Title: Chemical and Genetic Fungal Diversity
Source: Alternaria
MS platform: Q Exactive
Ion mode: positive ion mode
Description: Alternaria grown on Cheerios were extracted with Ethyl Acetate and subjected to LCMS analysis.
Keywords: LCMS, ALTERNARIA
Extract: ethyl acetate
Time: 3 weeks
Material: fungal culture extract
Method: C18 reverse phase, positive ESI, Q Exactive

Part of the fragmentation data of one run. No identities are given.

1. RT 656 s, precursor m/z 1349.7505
mz & RA \\
1349.7500 & 1000 \\
898.4750 & 114 \\
841.4405 & 88 \\
827.4264 & 159 \\
755.3684 & 99 \\
683.2962 & 98 \\
525.2404 & 139 \\
502.2237 & 211 \\
488.2081 & 105 \\
484.2133 & 334 \\
470.1977 & 165 \\
430.1684 & 84 \\
412.1562 & 276 \\
398.1404 & 144 \\

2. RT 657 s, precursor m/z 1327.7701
mz & RA \\
912.4918 & 492 \\
899.4762 & 241 \\
898.4758 & 1000 \\
841.4422 & 268 \\
827.4268 & 460 \\
755.3677 & 206 \\
683.2964 & 221 \\
525.2402 & 285 \\
502.2233 & 379 \\
501.2160 & 232 \\
488.2081 & 192 \\
484.2140 & 427 \\
470.1974 & 218 \\
412.1569 & 358 \\

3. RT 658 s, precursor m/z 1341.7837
mz & RA \\
913.4947 & 222 \\
912.4918 & 1000 \\
842.4423 & 154 \\
841.4404 & 716 \\
823.4294 & 144 \\
769.3836 & 366 \\
697.3121 & 198 \\
607.2448 & 132 \\
525.2408 & 259 \\
502.2237 & 356 \\
484.2133 & 486 \\
465.1291 & 114 \\
430.1667 & 138 \\
412.1561 & 472 \\

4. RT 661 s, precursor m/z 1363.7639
mz & RA \\
1363.7644 & 1000 \\
935.4801 & 121 \\
912.4904 & 222 \\
841.4402 & 249 \\
769.3833 & 157 \\
697.3114 & 95 \\
607.2449 & 58 \\
525.2399 & 109 \\
502.2233 & 164 \\
484.2130 & 225 \\
430.1664 & 66 \\
412.1558 & 219 \\
380.2183 & 93 \\
236.0886 & 69 \\

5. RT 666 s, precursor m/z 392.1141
mz & RA \\
392.1145 & 287 \\
363.1163 & 42 \\
350.1036 & 58 \\
349.1006 & 174 \\
336.0881 & 51 \\
335.0850 & 165 \\
322.1093 & 309 \\
321.1059 & 1000 \\
307.0903 & 39 \\
293.1109 & 40 \\
293.0742 & 65 \\
265.0797 & 48 \\
237.0848 & 59 \\
149.0231 & 158 \\

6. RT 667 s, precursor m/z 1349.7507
mz & RA \\
1349.7501 & 1000 \\
898.4752 & 128 \\
855.4572 & 112 \\
841.4404 & 121 \\
827.4268 & 227 \\
755.3683 & 143 \\
683.2957 & 138 \\
525.2401 & 205 \\
502.2240 & 279 \\
488.2082 & 132 \\
484.2134 & 346 \\
470.1974 & 170 \\
412.1564 & 313 \\
398.1401 & 139 \\

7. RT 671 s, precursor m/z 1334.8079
mz & RA \\
1334.8099 & 1000 \\
884.5397 & 131 \\
883.5369 & 524 \\
865.5268 & 61 \\
812.4841 & 123 \\
811.4804 & 483 \\
793.4699 & 58 \\
740.4254 & 66 \\
739.4233 & 221 \\
593.3154 & 78 \\
579.2988 & 204 \\
472.2626 & 371 \\
454.2517 & 102 \\
418.2157 & 69 \\

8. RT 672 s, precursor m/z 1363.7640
mz & RA \\
1363.7650 & 1000 \\
935.4814 & 131 \\
912.4908 & 206 \\
869.4724 & 53 \\
841.4404 & 224 \\
769.3843 & 125 \\
697.3118 & 85 \\
525.2405 & 109 \\
502.2237 & 169 \\
484.2131 & 221 \\
430.1661 & 69 \\
412.1560 & 200 \\
380.2183 & 83 \\
236.0889 & 62 \\

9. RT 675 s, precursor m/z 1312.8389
mz & RA \\
901.5467 & 81 \\
884.5406 & 247 \\
883.5369 & 1000 \\
865.5264 & 116 \\
812.4820 & 109 \\
811.4794 & 405 \\
793.4695 & 50 \\
739.4229 & 154 \\
651.3549 & 52 \\
593.3127 & 47 \\
579.2990 & 112 \\
472.2626 & 377 \\
454.2491 & 90 \\
418.2153 & 56 \\

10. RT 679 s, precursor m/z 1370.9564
mz & RA \\
708.5081 & 78 \\
665.4579 & 56 \\
664.4547 & 298 \\
663.4512 & 658 \\
608.3926 & 160 \\
607.3892 & 403 \\
552.3306 & 172 \\
551.3272 & 494 \\
497.2705 & 42 \\
496.2678 & 331 \\
495.2645 & 1000 \\
440.2053 & 132 \\
439.2018 & 462 \\
383.1393 & 151 \\

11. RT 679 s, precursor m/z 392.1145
mz & RA \\
392.1145 & 207 \\
363.1173 & 38 \\
350.1036 & 46 \\
349.1008 & 130 \\
336.0881 & 44 \\
335.0850 & 157 \\
322.1091 & 316 \\
321.1058 & 1000 \\
307.0894 & 40 \\
293.1111 & 37 \\
293.0742 & 60 \\
265.0798 & 42 \\
237.0847 & 57 \\
149.0230 & 185 \\

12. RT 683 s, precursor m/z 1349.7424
mz & RA \\
1349.7493 & 121 \\
727.4622 & 97 \\
726.4590 & 79 \\
687.4385 & 207 \\
686.4352 & 1000 \\
685.4321 & 807 \\

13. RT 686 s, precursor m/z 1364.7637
mz & RA \\
1364.7671 & 1000 \\
935.4811 & 123 \\
913.4922 & 136 \\
912.4913 & 205 \\
842.4430 & 165 \\
841.4403 & 300 \\
769.3829 & 178 \\
701.4077 & 146 \\
697.3109 & 154 \\
525.2408 & 191 \\
502.2233 & 290 \\
485.2182 & 130 \\
484.2131 & 427 \\
412.1558 & 346 \\

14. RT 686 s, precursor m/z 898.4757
mz & RA \\
898.4760 & 1000 \\
855.4567 & 331 \\
827.4265 & 879 \\
683.2960 & 306 \\
525.2399 & 368 \\
511.2246 & 465 \\
502.2242 & 496 \\
488.2083 & 596 \\
487.2008 & 311 \\
484.2137 & 879 \\
470.1979 & 883 \\
451.1148 & 306 \\
412.1574 & 747 \\
398.1405 & 867 \\

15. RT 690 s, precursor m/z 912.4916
mz & RA \\
912.4918 & 437 \\
869.4728 & 156 \\
841.4404 & 399 \\
769.3840 & 161 \\
525.2396 & 296 \\
502.2237 & 739 \\
501.2163 & 315 \\
485.2183 & 188 \\
484.2130 & 1000 \\
465.1309 & 167 \\
440.1871 & 157 \\
430.1666 & 316 \\
412.1559 & 922 \\
410.1400 & 232 \\

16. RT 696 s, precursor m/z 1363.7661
mz & RA \\
1363.7650 & 1000 \\
935.4800 & 75 \\
912.4907 & 183 \\
869.4725 & 96 \\
841.4402 & 210 \\
769.3834 & 135 \\
697.3112 & 122 \\
525.2398 & 178 \\
502.2236 & 256 \\
501.2164 & 99 \\
484.2130 & 408 \\
465.1308 & 79 \\
430.1664 & 109 \\
412.1557 & 330 \\

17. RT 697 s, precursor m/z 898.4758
mz & RA \\
898.4762 & 1000 \\
855.4572 & 364 \\
828.4288 & 296 \\
827.4265 & 827 \\
683.2961 & 329 \\
525.2400 & 317 \\
511.2242 & 344 \\
502.2234 & 439 \\
501.2169 & 308 \\
488.2079 & 487 \\
484.2133 & 691 \\
470.1978 & 798 \\
412.1572 & 688 \\
398.1403 & 633 \\

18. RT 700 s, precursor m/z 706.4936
mz & RA \\
664.4550 & 74 \\
663.4511 & 223 \\
608.3937 & 102 \\
607.3901 & 266 \\
552.3300 & 82 \\
551.3276 & 397 \\
496.2674 & 205 \\
495.2647 & 1000 \\
495.1918 & 34 \\
440.2072 & 87 \\
439.2023 & 617 \\
383.1398 & 275 \\
327.0781 & 64 \\
57.0700 & 97 \\

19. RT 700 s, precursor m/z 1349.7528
mz & RA \\
1349.7499 & 1000 \\
912.4901 & 58 \\
898.4800 & 75 \\
841.4436 & 62 \\
827.4235 & 92 \\
755.3672 & 66 \\
697.3093 & 53 \\
525.2405 & 78 \\
502.2240 & 107 \\
501.2148 & 54 \\
484.2137 & 153 \\
470.1980 & 69 \\
412.1560 & 134 \\
398.1420 & 54 \\

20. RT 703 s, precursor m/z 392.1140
mz & RA \\
392.1144 & 196 \\
363.1160 & 33 \\
350.1035 & 47 \\
349.1005 & 129 \\
336.0885 & 51 \\
335.0853 & 146 \\
322.1093 & 336 \\
321.1059 & 1000 \\
307.0908 & 33 \\
293.1112 & 40 \\
293.0741 & 69 \\
265.0799 & 49 \\
237.0847 & 65 \\
149.0231 & 169 \\

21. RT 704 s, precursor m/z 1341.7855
mz & RA \\
913.4943 & 647 \\
912.4913 & 1000 \\
869.4725 & 132 \\
842.4437 & 210 \\
841.4405 & 394 \\
769.3840 & 136 \\
697.3112 & 143 \\
525.2399 & 232 \\
502.2231 & 352 \\
501.2161 & 210 \\
485.2175 & 162 \\
484.2129 & 506 \\
430.1664 & 145 \\
412.1558 & 414 \\

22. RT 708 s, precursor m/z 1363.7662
mz & RA \\
1363.7656 & 1000 \\
935.4811 & 73 \\
912.4910 & 202 \\
869.4724 & 97 \\
841.4404 & 217 \\
769.3835 & 140 \\
697.3112 & 134 \\
525.2398 & 179 \\
502.2236 & 262 \\
501.2163 & 106 \\
484.2130 & 395 \\
465.1306 & 70 \\
430.1664 & 119 \\
412.1557 & 324 \\

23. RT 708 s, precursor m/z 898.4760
mz & RA \\
898.4757 & 1000 \\
855.4559 & 329 \\
828.4280 & 318 \\
827.4266 & 923 \\
683.2976 & 317 \\
525.2402 & 328 \\
511.2249 & 397 \\
502.2237 & 440 \\
501.2172 & 317 \\
488.2079 & 540 \\
484.2138 & 720 \\
470.1977 & 803 \\
412.1573 & 631 \\
398.1407 & 719 \\

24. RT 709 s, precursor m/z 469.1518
mz & RA \\
428.1447 & 169 \\
427.1410 & 1000 \\
424.3200 & 273 \\
412.1186 & 108 \\
406.3083 & 78 \\
401.0902 & 48 \\
400.1300 & 34 \\
311.2946 & 31 \\
220.1693 & 105 \\
81.0698 & 32 \\
57.0700 & 33 \\

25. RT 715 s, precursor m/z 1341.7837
mz & RA \\
913.4943 & 203 \\
912.4915 & 1000 \\
894.4808 & 105 \\
869.4724 & 131 \\
842.4437 & 80 \\
841.4406 & 387 \\
769.3836 & 151 \\
697.3111 & 152 \\
525.2399 & 209 \\
502.2236 & 297 \\
501.2163 & 195 \\
484.2132 & 390 \\
430.1664 & 125 \\
412.1559 & 307 \\

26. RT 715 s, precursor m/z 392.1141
mz & RA \\
392.1145 & 158 \\
350.1042 & 45 \\
349.1007 & 117 \\
336.0887 & 48 \\
335.0853 & 149 \\
322.1092 & 332 \\
321.1059 & 1000 \\
307.0911 & 38 \\
303.0954 & 35 \\
293.1113 & 43 \\
293.0745 & 65 \\
265.0798 & 49 \\
237.0847 & 76 \\
149.0231 & 167 \\

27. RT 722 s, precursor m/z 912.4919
mz & RA \\
912.4918 & 828 \\
869.4734 & 233 \\
842.4440 & 254 \\
841.4406 & 668 \\
769.3844 & 173 \\
697.3114 & 191 \\
525.2400 & 238 \\
502.2236 & 744 \\
501.2162 & 497 \\
485.2186 & 200 \\
484.2131 & 1000 \\
430.1664 & 330 \\
412.1560 & 931 \\
410.1402 & 220 \\

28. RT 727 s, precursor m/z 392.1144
mz & RA \\
392.1144 & 304 \\
363.1169 & 43 \\
350.1038 & 59 \\
349.1006 & 163 \\
336.0884 & 56 \\
335.0851 & 166 \\
322.1091 & 337 \\
321.1059 & 1000 \\
307.0903 & 41 \\
293.1111 & 37 \\
293.0743 & 60 \\
265.0798 & 46 \\
237.0847 & 65 \\
149.0230 & 175 \\

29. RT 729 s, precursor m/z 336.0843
mz & RA \\
336.0853 & 516 \\
313.0687 & 447 \\
295.0580 & 255 \\
290.8756 & 167 \\
290.0529 & 86 \\
289.8790 & 87 \\
272.8654 & 147 \\
271.8690 & 93 \\
257.0061 & 92 \\
238.9955 & 308 \\
233.9903 & 159 \\
232.8698 & 133 \\
229.9589 & 1000 \\
187.9848 & 85 \\

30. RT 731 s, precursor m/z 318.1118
mz & RA \\
318.1120 & 110 \\
313.1068 & 55 \\
295.0958 & 406 \\
291.1162 & 73 \\
290.0923 & 279 \\
277.0849 & 84 \\
273.0826 & 60 \\
272.8549 & 53 \\
272.0801 & 1000 \\
263.0471 & 38 \\
254.0688 & 119 \\
236.0577 & 43 \\
236.0232 & 43 \\
229.0736 & 35 \\

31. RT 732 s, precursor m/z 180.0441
mz & RA \\
157.0569 & 243 \\
148.0515 & 99 \\
139.9876 & 752 \\
139.0176 & 102 \\
131.9740 & 77 \\
120.0442 & 113 \\
116.9717 & 1000 \\
116.0017 & 241 \\
113.9635 & 142 \\
111.9682 & 71 \\
98.9610 & 73 \\
97.9912 & 439 \\
57.0701 & 187 \\
56.9650 & 863 \\

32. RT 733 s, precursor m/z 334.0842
mz & RA \\
334.0857 & 603 \\
312.0704 & 31 \\
311.0681 & 254 \\
304.0487 & 61 \\
294.0605 & 105 \\
293.0576 & 1000 \\
289.0552 & 54 \\
288.0523 & 649 \\
287.0554 & 44 \\
271.0444 & 44 \\
270.0417 & 590 \\
252.0301 & 74 \\
176.9842 & 47 \\
158.9736 & 73 \\

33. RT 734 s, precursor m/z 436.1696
mz & RA \\
393.1279 & 66 \\
391.1111 & 142 \\
390.1170 & 66 \\
373.1003 & 63 \\
336.1330 & 59 \\
336.0892 & 320 \\
335.0851 & 1000 \\
321.1060 & 117 \\
320.1111 & 38 \\
307.0962 & 114 \\
306.0460 & 49 \\
111.0801 & 45 \\
83.0490 & 38 \\
55.0545 & 38 \\

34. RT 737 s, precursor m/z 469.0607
mz & RA \\
469.0594 & 333 \\
460.0252 & 142 \\
437.0075 & 177 \\
429.0372 & 147 \\
428.0334 & 1000 \\
424.3203 & 166 \\
423.0309 & 520 \\
421.9840 & 857 \\
418.9968 & 917 \\
411.0282 & 189 \\
405.0185 & 390 \\
393.0176 & 182 \\
359.0122 & 423 \\
335.0112 & 203 \\

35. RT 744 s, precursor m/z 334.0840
mz & RA \\
334.0844 & 227 \\
311.0680 & 260 \\
294.0605 & 92 \\
293.0575 & 1000 \\
289.0550 & 54 \\
288.0522 & 715 \\
271.0441 & 43 \\
270.0417 & 654 \\
252.0300 & 72 \\
176.9841 & 47 \\
158.9735 & 92 \\

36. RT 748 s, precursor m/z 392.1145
mz & RA \\
392.1146 & 224 \\
350.1044 & 48 \\
349.1007 & 131 \\
336.0880 & 52 \\
335.0851 & 149 \\
322.1093 & 342 \\
321.1059 & 1000 \\
293.0742 & 60 \\
265.0798 & 48 \\
237.0848 & 66 \\
150.0264 & 39 \\
149.0231 & 363 \\
71.0855 & 48 \\
57.0701 & 38 \\
